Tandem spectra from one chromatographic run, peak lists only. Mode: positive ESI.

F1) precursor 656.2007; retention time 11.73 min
656.1922	100
653.1928	4
652.9370	3
652.6850	4
607.4044	3
591.3945	4
555.3622	4
540.3580	4
526.3467	3
511.8425	4
490.3191	3
482.3204	4
475.3099	3
468.8097	3
446.2888	4
432.2720	3
402.2639	2
388.2544	3
226.9563	3
133.0916	4
99.0869	3
89.0659	3

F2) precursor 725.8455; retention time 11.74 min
706.1510	35
679.4618	61
621.4212	48
583.3946	35
563.3774	45
554.3741	40
525.8560	36
525.3541	57
505.3367	52
496.8362	40
496.3326	70
467.8122	40
467.3119	79
447.2959	60
438.7898	34
438.2905	100
409.7717	33
409.2699	69
389.2557	50
380.2488	56
175.1365	30
117.0956	34

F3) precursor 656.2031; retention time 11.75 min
653.4261	55
652.6915	100
584.3896	88
555.8779	46
555.3672	57
533.8520	64
533.3430	53
519.8278	50
519.3392	46
511.3373	82
507.3235	45
497.3241	50
482.3196	47
453.2937	84
446.7878	45
439.7845	50
439.2758	48
395.2570	44
226.9570	52
175.1357	68
133.0890	56
117.0965	55

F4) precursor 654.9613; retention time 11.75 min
652.9394	79
652.6849	99
652.4391	100
652.1956	38
651.4301	75
627.4196	40
623.4044	47
569.3693	48
563.3676	40
562.3834	49
548.3524	40
511.3373	61
497.3285	63
482.3168	50
475.3148	46
468.3031	39
463.2850	40
453.2980	61
447.2951	42
439.2791	52
424.2753	83
226.9516	44

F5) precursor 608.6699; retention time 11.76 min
608.6626	100
605.3981	6
555.3673	3
505.3422	3
467.8155	3
460.7935	3
446.2776	3
438.7925	3
438.2918	3
87.0485	4

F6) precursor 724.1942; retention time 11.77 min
679.4638	90
621.4204	67
563.3780	67
554.3743	57
525.8530	41
525.3538	68
505.3340	72
496.8340	45
496.3320	94
467.8147	51
467.3116	100
447.2940	89
438.7914	45
438.2909	98
409.7708	37
409.2697	78
389.2532	62
380.2480	56
313.2013	36
186.1279	39
175.1367	47
117.0962	56

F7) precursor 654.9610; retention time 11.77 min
652.6817	76
652.4394	100
651.4383	67
613.4092	45
606.3945	46
584.3843	48
569.8840	54
533.8574	45
525.3494	48
519.3448	55
511.3380	47
504.3166	49
489.3275	45
446.2890	64
439.2887	55
417.2652	47
403.2505	47
395.7565	45
391.2335	45
366.2330	54
226.9550	49
117.0970	62

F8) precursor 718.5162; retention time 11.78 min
715.2348	44
714.9758	65
679.4588	50
621.4210	48
563.3767	47
554.3726	39
525.8591	40
525.3559	38
505.3372	69
496.8327	33
496.3328	63
467.8120	36
467.3118	79
447.2939	100
438.2912	82
409.2686	67
389.2525	55
380.2488	48
351.2296	38
313.2013	34
175.1366	46
117.0955	60

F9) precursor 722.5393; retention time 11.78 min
679.4609	63
621.4176	59
563.3766	49
554.3727	41
525.3526	65
505.3358	56
496.8325	45
496.3344	73
467.8144	38
467.3101	79
447.2955	67
438.7940	44
438.2904	100
409.7739	35
409.2696	76
389.2524	50
380.2479	60
351.2281	37
313.2029	34
186.1276	33
175.1366	35
117.0956	44

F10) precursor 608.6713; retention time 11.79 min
606.3910	100
605.3835	80
526.3511	43
525.8337	42
525.3466	50
497.3134	39
496.8318	80
496.3280	42
439.2747	48
438.2878	67
115.0868	45

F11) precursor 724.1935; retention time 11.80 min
679.4622	77
621.4211	67
583.3938	34
563.3790	63
554.3740	42
525.8560	42
525.3539	65
505.3368	73
496.8331	48
496.3310	90
467.8139	55
467.3120	100
447.2967	88
438.7928	44
438.2926	88
409.7719	35
409.2689	78
389.2537	59
380.2479	46
186.1289	34
175.1373	43
117.0961	62

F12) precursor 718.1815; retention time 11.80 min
715.2308	47
714.9783	100
714.7328	73
714.4805	37
679.4570	55
621.4211	58
563.3777	48
525.3524	63
505.3355	68
496.3348	75
467.3111	75
447.2961	69
438.7939	39
438.2911	91
409.7721	31
409.2682	78
389.2535	58
380.2480	67
233.1790	35
186.1263	32
175.1360	50
117.0960	54

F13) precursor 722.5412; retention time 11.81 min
679.4631	54
621.4200	48
583.3980	34
563.3785	49
554.3749	50
525.8561	37
525.3531	64
505.3380	58
496.8311	37
496.3326	80
467.8137	44
467.3127	100
447.2954	71
438.7913	40
438.2916	89
409.7719	37
409.2704	86
389.2551	52
380.2496	55
186.1285	29
175.1370	41
117.0965	49

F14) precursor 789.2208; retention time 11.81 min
753.5040	34
740.8413	69
740.5107	100
740.1708	61
726.1702	49
725.8360	84
679.4662	39
621.4165	39
505.3420	42
504.3318	45
496.3284	35
482.3202	37
475.3159	37
463.2911	36
447.2898	37
446.2894	49
438.2928	63
409.2718	34
388.2441	34
380.2480	35
233.1808	34
157.1258	40

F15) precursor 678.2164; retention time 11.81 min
676.4626	45
675.9518	62
665.4331	46
644.9285	50
607.3882	51
605.4058	53
583.8972	46
583.3903	53
554.8782	53
554.3765	100
525.3538	84
497.3285	55
496.8316	53
496.3339	95
467.3114	81
447.2948	53
438.2935	49
409.2717	64
380.2535	55
313.2004	51
175.1385	52
133.0910	44

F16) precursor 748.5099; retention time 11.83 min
746.5050	2
745.8428	4
745.5109	6
745.1794	7
744.8392	7
727.1780	5
726.8377	15
726.5027	37
726.1679	70
725.8352	100
725.5011	82

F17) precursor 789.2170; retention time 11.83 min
789.2094	100
740.5134	8
740.1760	4
726.1662	4
725.8357	4
725.4901	3
679.4586	2
533.8485	3
533.3524	3
504.3314	6
496.3293	3
475.3083	2
446.7848	2
446.2882	2
438.2893	3
417.2662	3
409.2714	3
186.1301	2
175.1366	3
157.1286	3
133.0917	2
99.0845	3

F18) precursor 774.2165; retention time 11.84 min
726.8329	14
726.4978	26
726.1639	55
725.8339	78
725.4983	100
679.4609	12
540.3572	17
525.3489	10
511.8387	10
511.3363	13
505.3364	18
482.3133	10
467.3100	19
453.2957	15
447.2990	11
438.2933	15
424.2761	11
380.2484	10
366.2325	9
172.1134	9
157.1082	11
117.0947	9

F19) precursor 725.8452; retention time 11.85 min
679.4596	77
621.4169	59
583.3952	34
563.3773	58
554.3727	48
525.8548	42
525.3518	62
505.3366	57
496.8336	48
496.3306	86
467.8123	50
467.3109	97
447.2943	80
438.7895	42
438.2897	100
409.7704	36
409.2692	89
389.2516	51
380.2498	63
186.1283	33
175.1369	40
117.0962	42

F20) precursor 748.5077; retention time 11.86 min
746.4993	3
746.1729	2
745.8433	5
745.5098	10
745.1774	12
744.8380	10
744.5079	2
727.1647	2
726.8328	15
726.5003	30
726.1663	65
725.8329	100
725.7228	3
725.4982	91
725.4009	2
703.7277	2

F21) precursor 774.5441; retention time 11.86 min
737.4972	18
726.8382	15
726.4995	35
726.1665	77
725.8329	100
725.4973	96
679.4627	18
651.4307	14
569.3732	21
554.3691	15
540.3583	16
525.3500	24
511.3325	14
482.3160	19
467.3103	14
453.2930	18
447.3003	16
438.2880	25
424.2748	25
395.2532	18
117.0950	15
99.0865	17

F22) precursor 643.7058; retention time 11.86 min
641.9315	57
641.6829	81
641.4164	68
640.9161	100
640.4156	89
562.3774	45
555.3755	66
554.3800	70
548.3565	66
497.3248	60
496.3385	45
467.3051	63
463.2934	62
461.2917	49
446.2866	51
439.2802	46
431.2816	55
424.7760	53
424.2726	53
366.2285	49
133.0907	56
117.0963	70

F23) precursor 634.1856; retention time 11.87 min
634.1770	100
631.4064	8
631.1707	3
631.0565	2
630.6729	2
562.8740	2
555.3705	3
540.8639	2
533.3508	2
504.3252	2
496.3389	3
489.3174	2
482.3173	3
463.2991	2
453.2925	3
446.7985	3
405.2560	3
402.2670	2
226.9541	13
158.9699	3
90.9807	3
87.0506	2

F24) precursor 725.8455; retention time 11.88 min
679.4563	69
621.4149	60
563.3754	55
554.3704	46
525.8526	41
525.3500	66
505.3333	55
496.8313	47
496.3285	79
467.8121	51
467.3102	89
447.2936	73
438.7891	44
438.2895	100
409.7705	38
409.2676	80
389.2523	60
380.2469	61
351.2269	31
186.1280	37
175.1364	43
117.0953	48

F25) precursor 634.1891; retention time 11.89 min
632.4078	55
631.3979	41
630.9300	18
621.4135	18
598.3933	17
576.3786	23
562.3705	23
540.3563	20
525.3493	21
519.3345	20
482.3071	22
477.3043	20
447.2924	20
446.2803	27
432.2829	18
424.2725	20
409.2650	18
389.2523	27
371.2394	18
226.9559	100
158.9681	40
117.0964	31

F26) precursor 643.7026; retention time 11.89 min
641.4095	45
640.9144	83
640.4092	100
554.3698	39
540.3601	53
533.3477	57
526.3520	41
525.3535	52
519.3361	44
518.3429	59
512.3288	43
496.8317	50
490.3140	51
483.3145	38
467.3074	58
460.2996	41
438.2954	59
419.2639	52
409.2657	54
403.2549	38
381.2402	44
373.2372	44

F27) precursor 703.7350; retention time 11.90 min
701.4627	63
700.4586	43
667.4391	43
667.1928	37
513.3375	35
497.3241	37
490.3164	40
475.3003	34
469.9673	34
461.2884	44
447.2867	43
446.2821	63
439.2753	50
438.2860	36
424.2678	32
397.9093	33
363.2076	37
226.9546	100
177.1174	46
175.1373	34
158.9683	44
117.0967	42

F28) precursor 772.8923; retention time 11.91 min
737.5027	22
726.4970	49
726.1666	58
725.8338	96
725.5029	100
540.3549	18
511.8293	17
511.3392	30
505.3321	20
482.8175	18
482.3134	29
477.3080	24
467.8122	31
467.3083	31
453.2939	29
438.2876	28
424.2737	50
419.2665	19
409.2703	21
380.2507	24
226.9537	22
175.1363	26

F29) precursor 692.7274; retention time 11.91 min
690.4427	34
689.7055	44
689.4612	90
689.2091	100
678.4527	55
678.2013	55
656.4416	33
656.1954	32
635.4160	32
583.3958	40
555.3572	35
526.3554	33
505.3311	34
497.3205	29
468.3049	33
467.3089	30
461.2932	29
454.2943	29
447.2903	36
439.2832	29
409.2646	28
133.0919	28

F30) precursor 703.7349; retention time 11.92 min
701.4644	47
700.4691	46
667.4520	48
667.1902	48
642.4321	43
578.3784	40
577.3818	43
554.8740	42
533.3493	42
505.3358	55
504.3279	45
496.3256	38
489.3183	39
468.3052	58
447.2926	41
431.2768	49
375.2341	40
226.9547	100
158.9698	49
133.0898	42
117.0963	68
99.0863	46

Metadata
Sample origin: Mus musculus
Instrument: impact
Sample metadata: latitude and longitude as deposited: 32.84 N, 117.26 W; treatment: Trypanosoma cruzi infection (CL+Luc); method: LC-MS C18 positive ESI, maXis Impact; infection phase: post; material: feces; health: Chagas disease (infected); extract: 50% methanol; time: day 17 post-infection
